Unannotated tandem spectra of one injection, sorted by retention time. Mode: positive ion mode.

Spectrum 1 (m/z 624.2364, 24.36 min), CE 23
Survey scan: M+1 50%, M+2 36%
88.9784;999
179.0689;793
239.0952;960
295.1049;790
320.3061;827
528.0117;743
553.1772;822

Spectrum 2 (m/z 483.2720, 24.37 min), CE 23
57.8937;164
75.1081;185
188.8815;167
202.1312;190
483.2720;999

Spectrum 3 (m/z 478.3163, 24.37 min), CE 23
53.0369;795
53.9549;856
55.0478;770
91.0840;898
113.0080;761
140.9086;999
208.2604;983
327.8725;918
336.7321;943
384.4504;746

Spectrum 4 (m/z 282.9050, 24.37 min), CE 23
148.8602;998
163.9203;950
248.1520;999

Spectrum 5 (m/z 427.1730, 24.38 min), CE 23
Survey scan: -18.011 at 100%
61.9569;142
139.0338;155
210.0885;180
245.1678;146
306.8929;156
427.1729;999

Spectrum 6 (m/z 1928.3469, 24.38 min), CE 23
202.0889;999
228.9871;540
271.9186;532
421.9241;639
1135.7001;564
1199.7551;590

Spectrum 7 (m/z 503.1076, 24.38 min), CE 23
64.9770;235
89.9563;216
98.9786;218
117.0089;189
202.0890;441
223.2187;234
281.0502;268
282.8969;232
299.0616;999
350.7673;236
415.0367;825

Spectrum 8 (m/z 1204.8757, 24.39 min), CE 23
174.8344;987
224.7663;901
696.7875;999

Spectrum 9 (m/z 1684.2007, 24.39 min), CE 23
216.1072;712
223.7199;718
263.1775;783
348.4693;748
523.9995;725
785.0771;999
1054.5255;887
1342.5027;908
1572.6067;811

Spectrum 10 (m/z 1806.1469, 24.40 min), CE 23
185.3228;767
249.9473;789
308.6164;752
742.4586;816
901.1729;800
1342.9097;999
1401.6846;881
1461.7902;905

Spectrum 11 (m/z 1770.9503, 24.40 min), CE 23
747.2228;781
826.3642;746
1283.4258;999
1418.2638;907
1464.7301;929

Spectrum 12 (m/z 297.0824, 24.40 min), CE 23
53.0249;999
58.9409;799
116.9853;849
142.1418;921

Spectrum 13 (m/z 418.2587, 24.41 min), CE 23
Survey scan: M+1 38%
50.9262;880
103.1181;747
138.0587;778
162.1645;755
175.1874;937
201.7769;738
202.2506;822
282.9040;999

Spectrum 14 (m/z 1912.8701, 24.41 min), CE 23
176.6015;717
253.9617;704
406.8892;711
464.2938;779
543.0843;739
869.0363;778
983.5153;724
1106.0713;711
1480.4642;999

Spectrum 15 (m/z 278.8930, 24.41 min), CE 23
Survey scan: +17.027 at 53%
65.9011;824
66.0263;811
93.1136;999
225.9713;923
261.0770;853

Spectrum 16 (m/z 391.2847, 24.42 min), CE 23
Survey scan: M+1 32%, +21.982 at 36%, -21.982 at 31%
50.7835;975
53.4682;822
86.1920;910
102.2138;999
148.5030;839
149.2404;841
160.3340;909
190.0726;849
217.3600;919

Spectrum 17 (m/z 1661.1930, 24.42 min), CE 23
188.0476;805
210.4779;999
255.9409;814
1317.2537;923

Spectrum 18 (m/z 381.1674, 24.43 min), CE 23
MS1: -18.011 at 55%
57.6359;65
57.6506;62
64.1612;68
65.4335;65
74.1570;73
78.5083;72
82.4907;62
84.7517;88
89.2448;71
111.7812;87
154.7946;60
202.8870;69
306.3545;66
381.1671;999

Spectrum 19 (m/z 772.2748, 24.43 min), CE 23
95.8908;719
239.0955;999
561.3483;809
609.7908;680
631.4988;755

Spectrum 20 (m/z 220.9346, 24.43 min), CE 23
76.0663;150
88.9783;186
90.9767;999

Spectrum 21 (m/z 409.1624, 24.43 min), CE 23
49.9994;246
56.9350;223
83.0897;258
113.1169;220
117.9637;217
123.0071;221
180.0622;221
251.2826;229
318.7927;752
336.8012;430
409.1631;999

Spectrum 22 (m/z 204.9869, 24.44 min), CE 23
88.9782;342
120.9102;155
157.0121;164
204.9871;999

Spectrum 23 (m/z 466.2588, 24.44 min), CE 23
69.9265;850
95.0901;777
115.9821;789
174.2258;787
395.7926;999
444.2721;775

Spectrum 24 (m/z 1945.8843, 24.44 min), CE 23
706.3163;850
730.9051;819
787.5106;932
973.9339;824
1398.4091;999

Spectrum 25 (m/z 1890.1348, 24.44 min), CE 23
166.9604;789
180.6150;924
203.0086;857
257.0659;738
265.2348;879
280.7373;872
376.7479;993
637.5147;858
808.6160;883
1268.1772;999

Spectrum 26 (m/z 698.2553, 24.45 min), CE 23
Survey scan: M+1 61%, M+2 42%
77.9299;418
79.0849;475
221.0845;547
239.0948;999
295.1044;703
299.0628;604
369.1216;815

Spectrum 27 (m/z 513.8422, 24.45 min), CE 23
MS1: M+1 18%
69.0001;999
70.0425;853
128.0921;850
132.8224;779
173.9035;890
176.9934;888
203.0706;703
261.0505;790
359.2076;984
379.1039;817
443.8908;933

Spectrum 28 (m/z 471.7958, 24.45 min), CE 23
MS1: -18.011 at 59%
68.9863;999
76.0117;798
131.1202;916

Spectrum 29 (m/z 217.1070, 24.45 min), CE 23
61.9364;183
66.9142;187
177.7810;172
217.1064;999

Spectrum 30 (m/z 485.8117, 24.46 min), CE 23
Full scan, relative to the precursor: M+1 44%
118.0076;865
140.0694;880
171.0775;867
180.1501;999
337.3407;850
376.1607;858

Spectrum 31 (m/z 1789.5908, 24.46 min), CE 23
157.5636;871
316.0162;819
510.2010;912
527.8599;999
560.4317;921
640.7570;970
764.7019;881
831.6798;956

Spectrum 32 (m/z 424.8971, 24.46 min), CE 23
102.1278;528
126.1508;606
202.0658;999
234.1888;489
416.3839;509

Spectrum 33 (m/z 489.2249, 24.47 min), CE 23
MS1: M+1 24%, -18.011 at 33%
150.8354;92
198.8916;82
240.2533;78
278.8361;82
279.3349;91
350.3949;82
489.2245;999

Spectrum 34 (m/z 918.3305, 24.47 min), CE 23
165.6229;895
175.1171;916
210.1733;949
223.2856;860
244.4865;999
273.9529;937

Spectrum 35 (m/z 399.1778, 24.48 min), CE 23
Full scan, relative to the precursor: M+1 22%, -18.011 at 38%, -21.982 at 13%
113.1043;27
164.9499;30
166.1768;26
172.1060;26
242.1509;28
256.7810;25
285.7749;26
399.1775;999

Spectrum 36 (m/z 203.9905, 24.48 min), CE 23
79.9677;119
101.0901;123
133.9131;128
140.0654;126
203.9906;999

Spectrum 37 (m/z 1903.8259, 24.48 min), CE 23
176.9963;747
178.5777;999
292.5713;759
423.8158;791
435.9734;679
512.0742;776
685.8350;719
1195.6261;920

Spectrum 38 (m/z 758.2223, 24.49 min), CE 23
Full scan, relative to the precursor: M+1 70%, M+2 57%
80.9479;46
88.9781;69
149.0448;127
167.0555;106
221.0847;149
225.0438;95
239.0947;209
254.2827;42
261.0122;43
281.0508;210
295.1038;79
299.0618;999
341.0180;74
355.0698;407
359.0286;275
382.2593;44
415.0363;393
429.0893;508
503.1071;584
504.1132;49
540.4716;47
758.2264;73

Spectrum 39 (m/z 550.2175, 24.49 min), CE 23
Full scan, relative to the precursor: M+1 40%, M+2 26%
131.1302;542
180.0060;494
180.8399;538
202.0656;999
443.4936;584
465.8210;559
521.3160;681

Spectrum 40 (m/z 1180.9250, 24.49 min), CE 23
127.0214;912
201.1234;816
315.0931;853
877.7606;999
1175.4453;879

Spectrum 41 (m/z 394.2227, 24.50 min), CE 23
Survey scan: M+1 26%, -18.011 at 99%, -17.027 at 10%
88.9781;999
134.9124;917
360.1342;952

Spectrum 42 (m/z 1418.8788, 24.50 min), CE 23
270.8774;913
297.9862;793
317.2568;792
504.7835;999
852.2012;915
1299.8613;933

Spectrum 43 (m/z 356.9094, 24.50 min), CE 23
68.0108;562
69.0269;430
189.0369;478
202.0655;999
262.0088;533

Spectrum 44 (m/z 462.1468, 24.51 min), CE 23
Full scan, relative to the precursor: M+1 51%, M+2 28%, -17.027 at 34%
117.0697;828
134.8767;903
257.1596;772
257.3206;999
281.8712;826

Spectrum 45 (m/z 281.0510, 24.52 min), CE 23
96.8591;355
170.0730;311
171.0333;321
277.8155;352
281.0515;999

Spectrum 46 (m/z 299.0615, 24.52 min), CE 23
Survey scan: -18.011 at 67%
73.0947;710
114.8620;695
159.9579;645
263.2006;812
265.1440;769
299.0618;999

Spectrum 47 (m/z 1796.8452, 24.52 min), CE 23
245.6499;698
250.5469;734
304.2690;675
517.4084;772
528.2814;689
648.5068;737
1107.8237;788
1430.1318;999
1646.2301;778

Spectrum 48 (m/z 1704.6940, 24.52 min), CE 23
215.3525;826
230.3490;869
308.3115;985
323.0770;883
526.6593;827
919.0066;890
1308.0879;891
1564.6436;999

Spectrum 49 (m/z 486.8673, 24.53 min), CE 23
58.0275;926
72.4479;966
80.1534;764
188.5486;834
232.1924;754
234.4649;910
283.7274;915
314.5039;999

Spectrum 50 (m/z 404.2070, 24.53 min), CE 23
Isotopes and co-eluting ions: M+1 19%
55.8905;908
59.9599;822
67.9143;811
87.9676;821
116.9091;882
125.0093;971
136.8581;859
141.9813;747
166.9212;877
194.8638;899
231.9300;999
236.7354;782

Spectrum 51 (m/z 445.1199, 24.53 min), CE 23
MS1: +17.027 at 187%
116.8996;384
128.0556;488
136.9784;436
222.8975;454
241.7396;391
344.7713;389
359.0291;999
405.9534;440

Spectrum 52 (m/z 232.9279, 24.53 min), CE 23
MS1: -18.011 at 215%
88.0026;999
92.0727;840
129.8851;764
169.1430;790
188.0849;811

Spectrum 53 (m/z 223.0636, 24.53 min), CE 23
84.8816;115
85.9106;115
127.0272;116
223.0637;999

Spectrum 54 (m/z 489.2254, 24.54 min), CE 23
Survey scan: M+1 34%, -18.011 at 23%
54.9488;822
170.1338;805
218.1938;769
227.9661;781
263.2936;750
285.8667;999
310.8297;800
361.8127;838
460.2516;816
470.1844;778

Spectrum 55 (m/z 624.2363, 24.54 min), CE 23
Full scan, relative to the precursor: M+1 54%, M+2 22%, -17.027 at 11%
112.9981;639
221.0839;999
249.7906;764
297.9920;669
388.7543;562
476.0503;875
567.8096;591

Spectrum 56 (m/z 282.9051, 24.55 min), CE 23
108.9505;566
159.0014;454
202.0658;754
202.0889;999
224.9774;457
241.3005;507

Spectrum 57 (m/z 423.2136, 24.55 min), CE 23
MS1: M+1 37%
53.8306;88
76.4212;96
86.5939;86
105.4748;78
105.4819;84
108.2049;82
128.5711;95
185.4785;107
417.1686;96
423.2136;999

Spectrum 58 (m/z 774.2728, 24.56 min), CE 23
111.0708;845
365.8599;999
689.9930;958
710.2000;921

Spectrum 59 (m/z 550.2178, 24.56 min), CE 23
72.0947;868
85.0772;902
191.9032;846
232.2009;854
240.0659;879
376.8578;892
395.4766;999

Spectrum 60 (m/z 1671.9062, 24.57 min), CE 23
484.0280;946
988.5887;999

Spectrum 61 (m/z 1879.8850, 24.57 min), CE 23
152.3729;830
180.1641;965
264.9443;787
362.3737;744
480.6620;775
526.5089;801
929.1257;842
1473.5101;999
1829.1357;863

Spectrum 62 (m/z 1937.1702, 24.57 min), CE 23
176.8029;846
202.0888;999
213.7772;591
219.0446;624
259.7221;571
349.0190;695
382.5615;542
590.4141;695

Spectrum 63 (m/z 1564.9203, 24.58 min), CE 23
169.3739;610
174.3157;481
202.0888;999
339.1474;548
369.8041;518
458.0818;529
862.3246;527
1312.7354;578

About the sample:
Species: Homo sapiens
Acquired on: Thermo Orbitrap Exploris 240
Strain: HFF-hTERT fibroblasts
Material: cultured fibroblast cells
Treatment: mock infection
Time: 72 hours post infection
Sample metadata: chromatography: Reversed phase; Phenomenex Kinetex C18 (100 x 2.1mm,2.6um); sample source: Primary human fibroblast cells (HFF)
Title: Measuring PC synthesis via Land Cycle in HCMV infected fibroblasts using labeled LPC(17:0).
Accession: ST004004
